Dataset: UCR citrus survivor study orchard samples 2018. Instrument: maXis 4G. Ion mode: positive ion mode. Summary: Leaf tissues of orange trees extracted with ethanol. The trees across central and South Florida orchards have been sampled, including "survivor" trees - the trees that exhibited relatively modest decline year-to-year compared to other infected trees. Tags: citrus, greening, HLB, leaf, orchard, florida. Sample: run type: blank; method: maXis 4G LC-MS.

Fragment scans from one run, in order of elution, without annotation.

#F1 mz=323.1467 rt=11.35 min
# mass/charge	norm. int.
95.0176	17
109.0684	11
121.0651	15
129.0717	16
155.0868	17
159.1113	14
183.0787	15
198.0691	24
213.0552	16
213.0919	16
231.8994	16
237.0564	15
238.8798	11
239.0678	14
241.0528	29
241.1267	12
261.8940	15
265.0896	17
270.0892	14
271.0945	20
281.0787	100
282.0852	22
297.1081	13
300.0949	18
303.3037	16
311.1347	13
321.2451	16
323.1474	57

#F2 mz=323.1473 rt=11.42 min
# mass/charge	norm. int.
80.0275	10
81.0718	12
83.0124	12
147.1227	10
155.0847	11
159.0872	16
183.0787	15
184.0517	12
185.0954	14
195.0770	16
201.1413	10
203.0340	11
213.0159	10
228.0794	14
229.0480	10
239.0710	26
241.0473	29
243.0618	12
244.0610	11
255.0678	17
261.8957	10
276.8555	12
281.0815	63
283.0655	11
298.8951	15
299.0911	17
311.1412	11
323.1491	100

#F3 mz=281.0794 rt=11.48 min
# mass/charge	norm. int.
83.0833	35
97.1002	57
107.0896	39
111.1150	28
122.0855	37
122.1054	29
124.0729	36
126.9676	27
135.1186	29
153.1327	23
179.1425	34
205.8693	29
206.9936	36
209.0842	51
209.1927	39
212.2008	31
214.0657	51
221.1154	29
224.1337	28
226.2194	31
236.1410	36
247.2495	100
258.8942	26
259.1282	50
263.1167	44
265.2442	29
279.1215	19
281.0789	100

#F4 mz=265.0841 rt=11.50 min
# mass/charge	norm. int.
111.0054	6
128.9650	13
154.9339	12
173.9898	12
179.0800	13
189.0560	4
205.0894	7
205.1941	14
207.0957	11
207.1345	12
215.7798	16
218.0690	10
227.0607	11
239.9621	10
249.1787	6
263.1347	13
265.0857	100

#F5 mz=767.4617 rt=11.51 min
# mass/charge	norm. int.
113.1325	14
123.0420	11
178.9986	13
180.9792	13
184.0878	11
210.9919	12
229.0090	14
240.0863	13
242.8470	13
269.0876	13
319.1957	13
323.2056	11
326.1665	13
350.9608	17
359.2520	14
387.3061	11
402.1800	13
437.1944	19
457.2277	13
465.2545	12
467.2477	12
467.2787	12
586.4872	14
600.4849	12
633.1808	11
696.6671	13
739.4228	15
767.4658	100

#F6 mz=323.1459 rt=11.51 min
# mass/charge	norm. int.
152.0672	13
155.0863	26
169.0185	11
184.8855	9
185.0771	13
191.0723	9
196.0873	10
198.0690	12
203.1726	10
210.0867	12
213.0378	11
220.8644	16
225.0901	9
227.0771	10
233.8768	10
236.1270	9
239.0663	22
241.0524	23
243.8936	19
259.8990	9
261.8373	10
277.1442	11
281.0786	60
283.0920	11
299.0886	20
300.0952	9
321.1520	16
323.1453	100

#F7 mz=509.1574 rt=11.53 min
# mass/charge	norm. int.
109.0676	11
208.0067	10
219.0850	10
219.9056	12
223.0956	15
226.9474	13
243.0709	10
251.0681	63
259.0870	9
266.0799	9
269.0563	11
271.0817	9
281.0084	14
281.0798	100
281.1516	11
282.0884	9
283.0933	9
292.0944	13
306.1406	13
308.1279	11
339.1800	13
361.2663	10
380.9205	12
435.2004	10
446.3788	9
506.2888	13
507.1958	12
507.2951	9

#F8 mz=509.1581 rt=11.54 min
# mass/charge	norm. int.
101.0725	7
169.0477	9
180.0687	8
182.0943	8
185.8889	8
197.0697	11
219.1139	7
244.9658	8
246.9915	8
251.0707	34
252.0723	8
253.0768	11
256.2609	9
265.0853	46
267.1144	8
281.0818	100
282.0871	25
283.8203	9
299.0906	21
336.1837	7
372.9939	8
375.2184	8
446.3806	7
447.2723	8
468.1115	7
506.2355	9
507.1837	13
507.3194	7

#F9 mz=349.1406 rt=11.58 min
# mass/charge	norm. int.
80.9474	10
107.0887	9
113.0593	13
133.9898	11
150.9974	9
169.1241	10
175.0329	14
194.9927	9
205.0996	9
209.0791	7
209.1153	11
217.0886	6
223.0986	9
229.0903	7
245.0896	9
251.0712	7
260.0983	8
264.0627	6
291.1556	9
346.7552	8
347.1289	4
349.1389	100

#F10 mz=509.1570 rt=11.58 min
# mass/charge	norm. int.
80.9462	10
81.0712	11
115.9619	12
121.0650	11
163.0712	11
184.0423	13
193.0851	12
207.9986	13
221.9287	13
238.9235	10
249.1187	11
251.0722	100
253.1388	18
256.2600	19
258.9831	11
265.0829	72
266.0872	19
269.0782	28
270.2783	10
277.9501	13
281.0759	96
282.0851	46
283.0896	24
299.0906	22
300.0898	13
377.8894	14
443.1832	10
449.2718	12

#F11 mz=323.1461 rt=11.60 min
# mass/charge	norm. int.
123.1223	22
137.0577	22
179.1102	19
189.0557	17
194.0961	22
199.0592	23
201.0557	16
213.0589	27
217.1158	15
220.1758	15
221.8697	22
227.0683	28
239.0688	30
241.0517	67
243.8869	18
244.0606	16
253.0852	37
255.0647	33
261.8968	49
267.1282	25
271.1006	21
279.9045	15
281.0833	100
284.2910	21
285.1130	15
297.1159	43
300.0367	15
323.1493	81

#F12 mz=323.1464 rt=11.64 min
# mass/charge	norm. int.
97.0641	9
131.0515	8
133.0996	9
135.1140	10
145.0626	10
148.0491	11
199.0648	12
204.1861	12
211.0742	11
223.0963	12
223.1710	10
239.0693	31
241.0541	13
253.0880	13
255.0681	15
259.0943	12
261.9132	11
267.1245	11
271.0957	11
275.2037	11
281.0827	48
282.0817	9
283.0835	9
297.1066	17
299.0898	21
321.1537	14
321.1988	8
323.1481	100

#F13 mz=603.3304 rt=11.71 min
# mass/charge	norm. int.
81.0658	13
82.9455	11
150.1324	12
193.0755	13
212.0974	12
235.1290	11
243.1693	19
271.1128	11
277.1392	11
279.1899	13
281.0843	15
281.1405	16
298.3484	12
341.1745	14
343.0338	10
345.2400	100
346.2471	16
349.0038	13
349.1421	26
350.1421	12
360.3283	11
381.1867	12
389.2039	12
400.0251	11
447.2332	18
583.3029	12
601.4818	23
601.5393	11

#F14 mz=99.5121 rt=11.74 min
# mass/charge	norm. int.
83.9984	11
87.9872	6
88.0047	42
89.0047	13
97.0099	100
98.0112	13

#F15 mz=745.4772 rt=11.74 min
# mass/charge	norm. int.
80.0592	6
121.0632	5
121.0978	6
122.0667	4
148.9966	46
161.1351	5
167.0089	7
263.2416	5
308.3038	5
325.1327	6
335.1637	5
349.1608	5
364.2131	5
465.2441	5
467.2555	6
468.2690	6
501.0987	5
573.4830	10
578.5175	5
598.4845	9
599.4728	5
619.4667	5
620.4800	6
621.4938	13
698.1713	5
743.4007	8
743.4586	25
745.4714	100

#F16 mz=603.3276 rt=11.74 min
# mass/charge	norm. int.
81.0324	25
123.0403	45
125.0581	27
175.0392	13
185.1315	15
186.9822	17
189.1256	13
243.1692	30
255.1250	13
261.1805	16
265.0904	22
290.0766	18
321.2033	13
344.2155	14
345.1301	15
345.2395	100
346.2439	47
349.1469	50
361.2378	13
366.0037	15
425.1989	16
432.3500	22
437.2018	17
475.2089	14
500.1143	15
531.3727	13
600.4987	46
601.2713	18

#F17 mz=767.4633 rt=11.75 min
# mass/charge	norm. int.
83.0848	14
123.0866	17
157.0861	17
163.1546	19
164.9860	21
194.9983	16
212.9888	14
213.0128	16
223.0994	15
300.2544	37
316.2432	14
321.0503	14
323.2006	20
330.2751	25
338.2644	14
341.2975	15
369.6697	15
397.1923	21
412.2043	19
429.2964	15
431.1849	14
457.2346	14
465.2349	25
487.2096	14
551.5059	14
563.7377	14
599.5012	14
767.4554	100

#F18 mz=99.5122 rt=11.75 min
# mass/charge	norm. int.
78.9978	13
83.9982	13
88.0047	82
89.0041	14
97.0107	100
98.0069	32

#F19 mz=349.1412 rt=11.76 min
# mass/charge	norm. int.
80.0563	8
130.9871	6
136.0496	6
206.1209	8
232.2840	7
245.0755	5
291.1579	6
293.1335	6
331.1495	4
347.2595	5
349.1457	100

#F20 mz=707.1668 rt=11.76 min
# mass/charge	norm. int.
135.1159	6
182.0876	5
184.0706	6
184.8842	6
198.9979	4
209.0689	6
220.8844	4
223.0563	4
238.8727	4
281.1723	5
286.0077	7
298.0879	4
300.0662	4
325.1707	4
341.3374	4
342.7730	5
361.1671	4
404.8723	4
430.1066	6
577.4932	5
578.5225	4
581.5215	5
632.6263	4
645.8817	4
660.0871	4
678.9836	4
705.5820	4
707.1707	100

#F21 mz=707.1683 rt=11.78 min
# mass/charge	norm. int.
121.0628	2
123.0371	2
137.0606	2
149.0472	2
165.0905	2
180.9616	2
205.1207	2
223.0666	2
237.1476	2
255.1154	2
257.0770	2
267.0014	2
268.9844	2
285.0094	2
346.9790	2
355.1220	2
357.0652	2
359.0266	4
371.1017	5
372.1111	5
373.0998	3
447.1223	3
502.3669	2
522.6595	2
703.4948	2
704.4933	2
705.4474	2
707.1685	100

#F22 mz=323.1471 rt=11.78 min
# mass/charge	norm. int.
83.0844	13
111.0800	13
129.0703	14
142.0825	15
146.1035	13
155.0828	26
183.0872	12
197.0630	11
203.0384	11
203.1768	13
209.0797	11
210.8845	15
228.9854	14
233.9077	13
235.1228	18
239.0757	14
253.0897	23
255.0690	29
261.8894	11
267.0659	15
271.0931	11
281.0810	72
282.0842	19
287.2045	12
295.0764	13
297.1119	26
313.2314	15
323.1474	100

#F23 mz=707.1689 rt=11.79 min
# mass/charge	norm. int.
123.0393	1
149.0438	1
223.0606	1
224.0684	1
225.0420	1
225.0648	1
226.0680	1
227.0387	1
267.0056	1
285.0072	1
287.0041	1
299.0626	2
300.0671	1
301.0544	1
355.0700	1
356.0715	1
357.0660	2
358.0830	1
371.0999	2
372.1000	1
373.1009	2
374.0930	1
394.2780	1
431.0834	1
447.1262	1
608.6869	1
704.5806	1
707.1696	100

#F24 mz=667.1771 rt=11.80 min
# mass/charge	norm. int.
91.0563	23
125.0568	21
137.0561	14
167.0541	18
207.0336	27
221.0863	16
225.0408	35
239.0934	27
251.0224	14
267.0033	32
283.0296	14
285.0149	26
300.0615	15
324.9870	27
327.1676	20
341.0119	28
343.0026	15
349.1399	21
355.0699	45
357.0759	14
359.0303	47
360.0311	47
361.0312	16
384.9521	16
400.9852	14
429.0867	100
430.0929	37
431.0844	18

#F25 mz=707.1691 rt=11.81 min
# mass/charge	norm. int.
87.0444	1
109.0725	1
123.0784	1
207.0354	1
225.0442	1
229.0077	1
266.9983	1
283.1111	1
287.0052	1
297.0857	2
300.0605	1
355.0652	1
357.0657	2
371.1028	1
371.1818	1
372.0944	2
373.1062	2
374.1027	1
446.1323	1
447.1214	2
466.1927	1
508.8299	1
580.0012	1
703.4069	1
703.6150	1
705.2156	1
705.3485	1
707.1678	100

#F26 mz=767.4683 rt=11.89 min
# mass/charge	norm. int.
81.0694	16
83.0491	17
146.9988	15
164.9465	17
183.0355	15
183.9799	18
184.9813	15
194.9885	19
209.0858	30
213.1503	17
249.0359	18
250.9824	15
259.1014	16
279.9072	15
288.9563	14
306.2903	14
330.2744	28
385.1863	15
410.1992	21
442.3040	17
452.6828	24
486.8284	18
489.2428	31
518.7939	18
608.5010	18
638.7090	17
695.8434	23
767.4772	100

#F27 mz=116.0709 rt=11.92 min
# mass/charge	norm. int.
87.0899	5
116.0707	100

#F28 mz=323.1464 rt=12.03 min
# mass/charge	norm. int.
81.0701	14
99.9923	17
123.0815	14
125.0960	15
129.0953	17
152.0355	17
163.1454	14
168.0569	14
173.0563	15
202.0788	14
211.0775	29
219.1670	21
229.0530	20
237.1063	19
240.0771	19
241.0508	25
245.1330	14
251.9066	14
255.0693	23
261.8904	35
264.1340	14
265.1025	16
271.0923	14
281.0770	75
297.1100	26
300.1858	21
321.1439	21
323.1462	100

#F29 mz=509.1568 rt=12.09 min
# mass/charge	norm. int.
123.1200	9
182.8922	10
184.8978	9
185.0448	8
237.1071	8
239.2398	8
251.0692	65
252.0896	11
265.0812	15
267.0963	13
269.0809	15
281.0792	100
282.0861	12
283.1122	11
283.2656	32
300.0896	12
313.1585	8
322.7934	9
324.1119	8
345.2574	9
379.1819	10
417.2726	9
447.7923	9
453.2451	9
464.9490	9
470.0969	8
507.1760	10
507.2993	20

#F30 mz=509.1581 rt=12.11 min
# mass/charge	norm. int.
123.0484	10
181.0797	11
184.1783	14
184.8873	11
185.8868	9
193.1941	10
213.1222	10
227.0699	10
229.1064	10
233.1641	14
237.1115	13
249.1581	10
251.0725	28
256.2633	78
257.2668	12
265.0848	19
266.0808	20
269.0821	11
281.0803	100
283.0853	9
283.2638	53
284.2635	17
299.0872	25
306.3232	10
321.1852	10
366.2162	10
507.1718	29
507.3324	16
